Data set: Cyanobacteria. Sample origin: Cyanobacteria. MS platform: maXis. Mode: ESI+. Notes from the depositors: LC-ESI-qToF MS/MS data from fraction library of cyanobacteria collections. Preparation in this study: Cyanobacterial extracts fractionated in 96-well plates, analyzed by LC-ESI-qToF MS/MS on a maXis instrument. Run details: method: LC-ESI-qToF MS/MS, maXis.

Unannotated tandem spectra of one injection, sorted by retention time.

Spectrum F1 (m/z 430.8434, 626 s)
(158.9616, 113) (226.9498, 999) (228.9576, 64) (294.9354, 65) (312.3049, 45) (320.8581, 62) (362.9201, 68) (363.1697, 47) (365.1062, 62) (415.2548, 159) (428.2324, 48) (428.2810, 194) (429.2336, 61) (429.3058, 120).

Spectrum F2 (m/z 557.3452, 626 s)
(158.9604, 789) (180.1142, 449) (249.1467, 522) (263.1864, 440) (277.1012, 422) (319.1709, 522) (379.3089, 477) (475.1696, 541) (516.3130, 449) (553.8839, 468) (554.3723, 999) (555.3549, 641) (555.3904, 733) (557.3386, 477).

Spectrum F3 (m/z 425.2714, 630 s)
(158.9629, 204) (199.1429, 232) (201.1386, 310) (219.1711, 640) (233.1465, 347) (233.1889, 999) (243.1385, 245) (247.2115, 200) (257.1562, 387) (257.1979, 212) (295.2073, 200) (313.2205, 330) (369.2791, 665) (370.2822, 338).

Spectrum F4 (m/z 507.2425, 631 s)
(127.1439, 443) (188.0970, 584) (197.0369, 443) (211.0990, 443) (319.1571, 518) (342.2088, 433) (355.2766, 433) (382.3764, 556) (439.8140, 443) (441.2939, 999) (488.3672, 481) (505.2104, 471) (505.2596, 443) (505.3855, 452).

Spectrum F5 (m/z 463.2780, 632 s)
(158.9627, 212) (175.9618, 254) (209.1549, 202) (257.2228, 254) (284.2505, 254) (349.1896, 248) (352.2937, 212) (376.3306, 269) (393.2167, 217) (423.3258, 223) (443.3804, 243) (447.4048, 238) (461.2886, 254) (461.3393, 999).

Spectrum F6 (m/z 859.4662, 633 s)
(158.9628, 55) (226.9521, 91) (266.1415, 34) (269.1591, 33) (339.0724, 35) (362.9191, 67) (383.1235, 51) (439.2782, 54) (441.2956, 999) (442.2974, 336) (443.2999, 35) (443.3117, 59) (507.1305, 32) (634.8785, 40).

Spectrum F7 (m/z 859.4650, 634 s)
(158.0658, 32) (226.9507, 52) (312.0478, 33) (315.1556, 30) (430.9178, 34) (435.2542, 32) (441.2945, 999) (442.2979, 391) (443.2934, 61) (445.9562, 31) (574.4977, 33) (587.9000, 31) (651.8622, 47) (719.8884, 34).

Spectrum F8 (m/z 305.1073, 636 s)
(212.2334, 599) (286.1588, 666) (289.1522, 626) (301.8790, 559) (303.1135, 759) (303.1307, 386) (303.1390, 999).

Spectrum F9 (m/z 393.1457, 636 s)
(121.9874, 532) (137.0627, 648) (149.0221, 753) (186.8897, 804) (191.9255, 713) (210.1457, 597) (214.9524, 545) (226.9444, 480) (255.1365, 480) (277.2424, 506) (318.1899, 610) (391.1787, 571) (391.2558, 519) (391.3127, 999).

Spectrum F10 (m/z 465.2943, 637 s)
(127.1501, 39) (226.9508, 33) (254.1431, 26) (293.1801, 37) (327.0859, 27) (419.3096, 37) (463.2931, 106) (463.3531, 999) (463.4420, 35) (463.7751, 77).

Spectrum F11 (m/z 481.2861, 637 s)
(176.1335, 37) (233.1455, 43) (254.2795, 51) (261.1855, 37) (315.2290, 220) (329.2439, 117) (330.2503, 63) (331.2458, 42) (439.2782, 64) (441.2975, 999) (441.3524, 49) (442.2993, 223) (463.3409, 50) (479.3445, 64).

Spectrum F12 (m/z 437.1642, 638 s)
(119.0888, 443) (172.1138, 354) (185.8903, 371) (215.1395, 387) (226.9478, 363) (252.8707, 548) (265.9891, 419) (298.9688, 435) (320.8580, 411) (321.8658, 411) (375.2083, 363) (419.8411, 371) (434.2961, 999) (435.2910, 403).
